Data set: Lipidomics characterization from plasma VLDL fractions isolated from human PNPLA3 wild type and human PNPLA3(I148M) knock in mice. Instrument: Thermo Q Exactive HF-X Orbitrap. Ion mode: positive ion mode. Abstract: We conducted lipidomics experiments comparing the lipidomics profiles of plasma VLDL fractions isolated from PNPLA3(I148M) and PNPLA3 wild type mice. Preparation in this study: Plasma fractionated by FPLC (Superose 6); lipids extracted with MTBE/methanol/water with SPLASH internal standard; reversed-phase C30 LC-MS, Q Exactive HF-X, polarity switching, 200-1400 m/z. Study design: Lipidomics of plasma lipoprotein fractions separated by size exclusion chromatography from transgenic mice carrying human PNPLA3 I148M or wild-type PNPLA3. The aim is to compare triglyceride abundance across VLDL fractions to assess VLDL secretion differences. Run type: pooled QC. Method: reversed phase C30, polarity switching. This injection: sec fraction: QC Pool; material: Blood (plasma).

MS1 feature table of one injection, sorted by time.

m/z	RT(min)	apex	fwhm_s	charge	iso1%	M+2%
267.1566	1.11	2.2e5	16	-	-	-
258.2059	1.11	2.2e5	15	-	-	-
271.2262	1.11	2.0e5	10	-	-	-
282.2269	1.12	6.7e5	14	-	-	-
343.2085	1.12	3.3e5	10	-	-	-
457.3557	1.12	3.2e5	10	-	-	-
425.3101	1.12	3.0e5	13	-	-	-
440.3210	1.12	3.0e5	14	-	-	-
264.1800	1.13	3.4e5	14	-	-	-
251.1637	1.13	1.9e5	13	-	-	-
296.2426	1.14	4.2e5	12	-	-	-
209.2009	1.14	3.4e5	14	-	-	-
226.1797	1.14	3.4e5	18	-	-	-
247.1536	1.14	3.4e5	13	-	-	-
324.2370	1.14	3.2e5	14	-	-	-
293.1952	1.14	2.7e5	15	-	-	-
244.1329	1.14	2.1e5	12	-	-	-
239.1274	1.15	3.9e5	13	-	-	-
301.1976	1.15	2.9e5	12	-	-	-
498.3628	1.15	2.6e5	14	1	34	-
279.2160	1.15	2.5e5	11	-	-	-
250.1774	1.15	4.6e5	13	-	-	-
354.2841	1.15	3.9e5	11	-	-	-
323.2422	1.15	3.4e5	13	-	-	-
255.1949	1.16	2.0e5	12	-	-	-
223.1689	1.16	1.9e5	14	-	-	-
293.1083	1.16	1.9e5	12	-	-	-
340.2478	1.17	8.4e5	11	1	22	-
252.2165	1.17	7.4e5	12	-	-	-
235.1900	1.17	7.2e5	10	1	14	34
279.0928	1.17	6.5e5	11	1	19	-
216.1955	1.17	3.7e5	10	-	-	-
280.2114	1.17	3.0e5	12	-	-	-
285.1667	1.17	2.6e5	13	-	-	-
425.2140	1.17	2.2e5	16	-	-	-
213.1457	1.17	2.1e5	11	-	-	-
286.2371	1.17	2.1e5	21	-	-	-
436.3160	1.17	1.9e5	10	-	-	-
514.3943	1.18	1.1e6	9	1	31	-
345.2031	1.18	9.9e5	10	1	23	-
315.1212	1.18	8.6e5	9	1	20	-
310.2346	1.18	7.5e5	10	1	18	-
315.2136	1.18	5.4e5	10	-	-	-
393.2852	1.18	4.5e5	10	1	20	-
277.1420	1.18	4.0e5	10	-	-	-
376.2584	1.18	3.3e5	10	-	-	-
295.1524	1.18	2.9e5	11	-	-	-
340.2110	1.18	2.7e5	11	-	-	-
306.2898	1.18	2.5e5	8	-	-	-
293.1720	1.18	1.9e5	13	-	-	-
674.5039	1.19	9.2e5	10	1	36	13
305.2104	1.19	4.9e5	10	1	18	-
373.2555	1.19	3.9e5	8	-	-	-
338.2529	1.19	3.9e5	10	-	-	-
229.1988	1.19	2.1e5	11	-	-	-
294.2270	1.19	3.8e5	10	-	-	-
368.2798	1.19	2.5e5	11	-	-	-
326.1955	1.19	2.3e5	11	-	-	-
354.2631	1.19	2.1e5	10	-	-	-
299.1823	1.20	9.6e5	10	-	-	-
310.2580	1.20	9.4e5	10	1	13	-
293.2316	1.20	8.3e5	9	-	-	-
266.2321	1.20	5.3e5	9	-	-	-
333.1521	1.20	2.9e5	10	-	-	-
209.1533	1.20	2.8e5	12	-	-	-
260.2004	1.20	2.6e5	8	-	-	-
271.1875	1.21	7.0e5	9	-	-	-
255.1563	1.21	4.6e5	10	-	-	-
308.2424	1.21	2.2e5	10	-	-	-
280.2477	1.21	1.9e5	10	-	-	-
412.3263	1.23	2.9e5	9	-	-	-
470.3679	1.23	2.2e5	10	1	30	-
353.0778	1.23	2.1e5	8	-	-	-
294.2633	1.23	2.0e5	8	-	-	-
234.1848	1.23	1.9e5	9	-	-	-
572.4363	1.23	6.7e5	10	-	-	-
249.2056	1.23	6.6e5	8	-	-	-
351.2734	1.23	2.8e5	9	-	-	-
346.1642	1.25	3.5e5	9	1	23	-
263.2001	1.25	1.9e5	9	-	-	-
427.3452	1.26	2.3e5	9	1	18	-
573.4395	1.26	2.2e5	10	-	-	-
426.3418	1.29	1.0e6	9	-	-	-
324.2739	1.30	2.2e5	13	-	-	-
337.2343	1.31	5.3e5	10	1	16	-
732.5458	1.31	6.1e5	21	1	45	13
332.2789	1.31	1.9e5	10	1	28	-
209.1897	1.31	1.9e5	9	-	-	-
271.1688	1.34	1.9e5	16	-	-	-
268.1902	1.37	2.5e5	9	-	-	-
484.3837	1.38	6.9e5	11	1	29	-
630.4780	1.38	3.6e5	14	-	-	-
289.2368	1.38	2.1e5	9	-	-	-
329.2081	1.38	3.2e5	11	-	-	-
309.1819	1.41	1.9e5	9	-	-	-
790.5875	1.46	4.7e5	28	1	47	13
381.1092	1.47	2.6e5	10	1	21	-
387.1906	1.48	2.3e5	10	1	27	-
402.2265	1.48	2.3e5	9	-	-	-
374.1955	1.49	1.0e6	10	1	23	4
542.4257	1.53	4.8e5	12	1	31	9
309.2418	1.53	2.4e5	11	-	-	-
304.2993	1.53	4.5e5	10	1	25	-
291.2312	1.54	5.4e5	12	-	-	-
354.2996	1.54	2.6e5	12	-	-	-
311.2091	1.57	2.2e5	9	1	20	-
340.2604	1.57	1.9e5	9	-	-	-
312.2292	1.57	5.2e5	9	-	-	-
326.2682	1.57	2.1e5	11	1	29	-
232.1118	1.58	3.4e5	8	1	20	-
211.1091	1.58	1.9e5	10	-	-	-
310.1795	1.61	2.1e5	12	1	25	-
848.6296	1.62	2.7e5	15	-	-	-
272.2579	1.64	6.0e5	9	1	17	-
399.2500	1.65	8.1e5	11	1	19	-
378.3206	1.65	3.2e5	10	1	23	-
324.2164	1.65	8.5e5	12	1	22	-
342.1670	1.66	5.2e5	9	1	30	-
579.2920	1.66	3.1e5	8	1	35	-
383.2034	1.66	2.0e5	12	1	24	-
310.2006	1.69	2.8e5	12	-	-	-
389.1111	1.73	7.3e5	11	1	34	20
297.0820	1.73	6.4e5	11	-	-	-
406.1377	1.73	3.9e5	10	1	34	19
223.0633	1.73	5.8e5	11	-	-	-
488.3575	1.73	1.9e5	11	-	-	-
341.1082	1.74	2.5e5	11	1	21	13
532.3837	1.74	2.1e5	11	1	34	-
427.0670	1.74	2.0e5	11	1	32	29
434.1689	1.76	2.0e5	12	1	37	21
413.0895	1.77	3.0e5	12	-	-	-
804.6032	1.78	2.0e5	27	1	44	-
288.2892	1.80	6.5e5	13	1	21	-
494.3234	1.89	8.0e5	10	1	27	5
269.2083	1.92	4.0e5	12	1	15	-
448.2897	1.92	3.0e5	11	1	28	-
403.2319	1.93	6.2e5	12	1	23	-
526.2921	1.93	5.6e5	11	1	31	8
313.2133	2.01	3.0e5	13	-	-	-
502.2920	2.07	3.3e5	10	-	-	-
678.4780	2.07	2.3e5	12	1	35	14
634.4516	2.07	2.9e5	11	-	-	-
482.3235	2.10	3.1e5	10	1	28	-
590.4253	2.11	3.4e5	12	1	32	-
264.1742	2.13	2.1e5	13	-	-	-
546.3991	2.15	2.8e5	13	1	41	-
311.2187	2.15	2.0e5	11	-	-	-
502.3730	2.16	2.8e5	15	-	-	-
458.3467	2.19	2.6e5	14	-	-	-
332.3305	2.19	3.2e5	13	1	29	-
230.2475	2.22	8.1e5	11	1	15	-
315.2289	2.25	5.3e5	20	-	-	-
214.2526	2.25	2.3e5	12	1	15	-
293.2469	2.27	4.1e5	20	1	23	-
275.2365	2.27	1.9e5	14	1	21	-
230.1900	2.28	3.0e5	11	1	21	-
228.2318	2.32	2.1e5	17	-	-	-
546.3546	2.34	5.0e5	12	1	31	-
652.4172	2.40	5.2e5	11	1	34	-
267.0893	2.42	2.0e5	10	-	-	-
338.1080	2.43	8.4e5	14	1	22	-
209.1020	2.43	8.3e5	11	-	-	-
299.0782	2.43	7.1e5	12	1	17	8
322.0770	2.43	7.1e5	10	-	-	-
225.0601	2.43	4.7e5	12	-	-	-
484.1507	2.43	2.6e5	10	-	-	-
298.0812	2.44	1.1e6	12	-	-	-
355.0691	2.44	9.0e5	11	1	26	22
415.1266	2.44	8.9e5	10	1	33	18
503.0830	2.44	8.4e5	12	1	31	17
264.0897	2.44	7.3e5	11	-	-	-
224.0620	2.44	6.2e5	10	-	-	-
251.1488	2.44	4.6e5	10	-	-	-
489.1061	2.44	3.9e5	13	1	29	-
281.0502	2.44	3.5e5	9	-	-	-
300.0604	2.44	2.0e5	9	-	-	-
522.2037	2.45	1.9e5	13	-	-	-
502.0861	2.46	1.1e6	13	-	-	-
299.0612	2.46	9.8e5	11	-	-	-
507.1672	2.46	6.3e5	15	1	40	28
283.1207	2.46	5.5e5	12	-	-	-
225.0425	2.46	5.3e5	9	-	-	-
497.1697	2.46	2.4e5	13	1	29	-
373.0799	2.46	2.0e5	12	1	32	23
429.0881	2.48	2.3e5	13	-	-	-
688.5195	2.49	4.8e5	35	-	-	-
619.4445	2.50	2.1e5	30	-	-	-
689.5231	2.51	2.0e5	16	1	25	-
645.4967	2.54	2.7e5	22	1	27	-
600.4671	2.56	9.2e5	25	1	33	-
644.4933	2.56	7.6e5	34	-	-	-
496.3054	2.57	2.7e5	5	-	-	-
518.3209	2.58	9.8e5	11	1	30	-
556.4410	2.62	1.0e6	20	1	30	7
311.2551	2.62	3.1e5	27	1	21	-
513.4181	2.62	2.6e5	22	-	-	-
469.3923	2.64	2.2e5	21	-	-	-
454.2919	2.66	2.2e5	12	1	29	-
468.3889	2.68	8.3e5	32	-	-	-
426.3564	2.68	3.0e5	11	1	29	-
